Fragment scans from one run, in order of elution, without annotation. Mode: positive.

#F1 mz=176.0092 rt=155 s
76.998 ... 37
85.876 ... 26
86.004 ... 194
86.090 ... 39
87.056 ... 63
87.985 ... 35
88.001 ... 41
95.009 ... 1000
95.999 ... 40
97.004 ... 93
99.003 ... 37
100.022 ... 63
104.014 ... 459
104.999 ... 21
106.014 ... 36
116.005 ... 254
116.969 ... 31
117.973 ... 27
125.013 ... 181
125.980 ... 53
126.012 ... 66
146.004 ... 91
170.966 ... 25

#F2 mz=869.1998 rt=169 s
252.017 ... 20
280.045 ... 32
294.986 ... 38
295.023 ... 21
295.059 ... 909
296.063 ... 131
310.046 ... 114
313.073 ... 34
314.070 ... 26
325.066 ... 1000
326.074 ... 186
327.077 ... 23
347.050 ... 24
357.114 ... 26
567.128 ... 43
568.115 ... 34
597.138 ... 83
598.138 ... 24

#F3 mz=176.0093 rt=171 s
76.976 ... 35
76.999 ... 74
77.988 ... 35
78.013 ... 31
78.995 ... 33
86.004 ... 94
86.994 ... 33
94.059 ... 22
95.008 ... 1000
95.999 ... 120
96.987 ... 57
97.001 ... 75
104.012 ... 440
116.006 ... 539
118.003 ... 31
118.944 ... 24
120.852 ... 39
125.011 ... 323
129.007 ... 97
134.021 ... 42
146.007 ... 52

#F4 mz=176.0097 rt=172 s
76.999 ... 33
86.004 ... 201
86.992 ... 125
95.009 ... 1000
96.000 ... 124
97.994 ... 33
100.984 ... 37
102.961 ... 38
104.015 ... 389
105.014 ... 49
106.998 ... 63
108.907 ... 41
115.909 ... 28
116.007 ... 376
117.002 ... 29
125.011 ... 95
146.006 ... 76
152.989 ... 23

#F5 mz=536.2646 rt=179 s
107.071 ... 37
122.030 ... 23
122.093 ... 21
123.079 ... 16
148.039 ... 21
149.125 ... 92
150.128 ... 112
162.128 ... 145
163.131 ... 22
164.146 ... 17
175.128 ... 21
176.105 ... 42
177.150 ... 19
219.006 ... 15
219.103 ... 18
219.198 ... 665
220.205 ... 296
221.202 ... 16
246.187 ... 120
247.190 ... 56
248.193 ... 34
257.043 ... 39
258.052 ... 17
272.069 ... 15
285.035 ... 16
344.218 ... 18
368.225 ... 43
369.229 ... 18
384.215 ... 37
384.255 ... 43
415.145 ... 18
467.839 ... 16
470.732 ... 19
504.230 ... 33
518.255 ... 45
536.265 ... 1000

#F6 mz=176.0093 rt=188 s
77.986 ... 54
78.893 ... 23
86.005 ... 178
86.049 ... 56
86.994 ... 151
87.998 ... 97
90.992 ... 62
94.984 ... 82
95.009 ... 1000
95.984 ... 30
96.000 ... 63
99.007 ... 107
102.950 ... 23
103.992 ... 64
104.015 ... 472
107.000 ... 50
107.120 ... 42
108.011 ... 44
113.018 ... 48
116.007 ... 395
116.033 ... 32
120.962 ... 43
125.013 ... 101
136.999 ... 37
137.183 ... 58
146.007 ... 231
156.987 ... 35

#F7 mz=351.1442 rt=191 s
79.054 ... 54
93.034 ... 41
95.012 ... 38
95.049 ... 47
107.051 ... 40
119.059 ... 95
121.063 ... 53
133.066 ... 108
135.043 ... 262
136.046 ... 89
141.071 ... 34
153.054 ... 293
154.043 ... 49
161.012 ... 46
161.064 ... 90
163.037 ... 308
165.056 ... 32
173.063 ... 78
189.057 ... 427
191.063 ... 41
199.040 ... 44
207.029 ... 46
207.068 ... 127
216.077 ... 39
217.048 ... 38
231.099 ... 147
233.118 ... 35
235.018 ... 42
235.060 ... 277
241.075 ... 37
247.094 ... 43
277.108 ... 1000
278.113 ... 156
279.095 ... 32
297.098 ... 49
319.122 ... 387

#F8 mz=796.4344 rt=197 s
97.065 ... 245
97.102 ... 73
121.102 ... 117
139.112 ... 442
140.115 ... 144
165.055 ... 1000
166.062 ... 112
231.100 ... 107
232.108 ... 74
233.120 ... 235
241.042 ... 69
243.794 ... 74
287.112 ... 202
307.087 ... 87
325.097 ... 72
330.087 ... 64
343.123 ... 62
353.213 ... 179
354.214 ... 122
371.224 ... 539
372.171 ... 69
372.226 ... 535
373.225 ... 84
390.195 ... 548
390.700 ... 214
399.200 ... 161
399.711 ... 100
400.205 ... 60
408.209 ... 138
408.718 ... 125
409.169 ... 117
411.218 ... 165
427.180 ... 553
428.182 ... 177
445.189 ... 424
446.191 ... 168

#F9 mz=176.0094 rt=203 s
79.022 ... 71
86.004 ... 390
95.009 ... 1000
96.001 ... 92
97.990 ... 96
99.008 ... 70
102.954 ... 68
103.064 ... 67
103.982 ... 44
104.014 ... 528
104.990 ... 45
107.001 ... 105
107.990 ... 60
110.096 ... 85
116.008 ... 210
120.965 ... 35
125.011 ... 187
146.005 ... 53
147.013 ... 63

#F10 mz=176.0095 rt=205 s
77.002 ... 153
86.005 ... 407
86.086 ... 88
86.994 ... 113
94.986 ... 233
95.010 ... 1000
95.948 ... 54
103.968 ... 165
104.015 ... 664
104.049 ... 82
106.999 ... 150
107.108 ... 139
115.961 ... 114
116.006 ... 649
118.949 ... 90
120.962 ... 95
125.015 ... 267
146.009 ... 219

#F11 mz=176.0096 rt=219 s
86.005 ... 287
90.005 ... 140
95.008 ... 1000
104.015 ... 490
104.057 ... 42
116.006 ... 581
146.005 ... 65
171.003 ... 48

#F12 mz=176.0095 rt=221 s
86.004 ... 449
86.997 ... 235
95.008 ... 1000
96.004 ... 55
102.952 ... 46
103.979 ... 92
104.015 ... 471
104.062 ... 36
104.079 ... 54
108.991 ... 68
116.004 ... 336
146.007 ... 86

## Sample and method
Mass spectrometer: Maxis II HD Bruker q-TOF
Study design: A spectral library of natural product standards from the NIH NGC collection, analysed by untargeted LC-MS/MS in positive ionization mode. Each run is a pooled well of pure compounds from a 96-well plate, so there are no experimental groups to compare.
Sample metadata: run type: standard
Dataset: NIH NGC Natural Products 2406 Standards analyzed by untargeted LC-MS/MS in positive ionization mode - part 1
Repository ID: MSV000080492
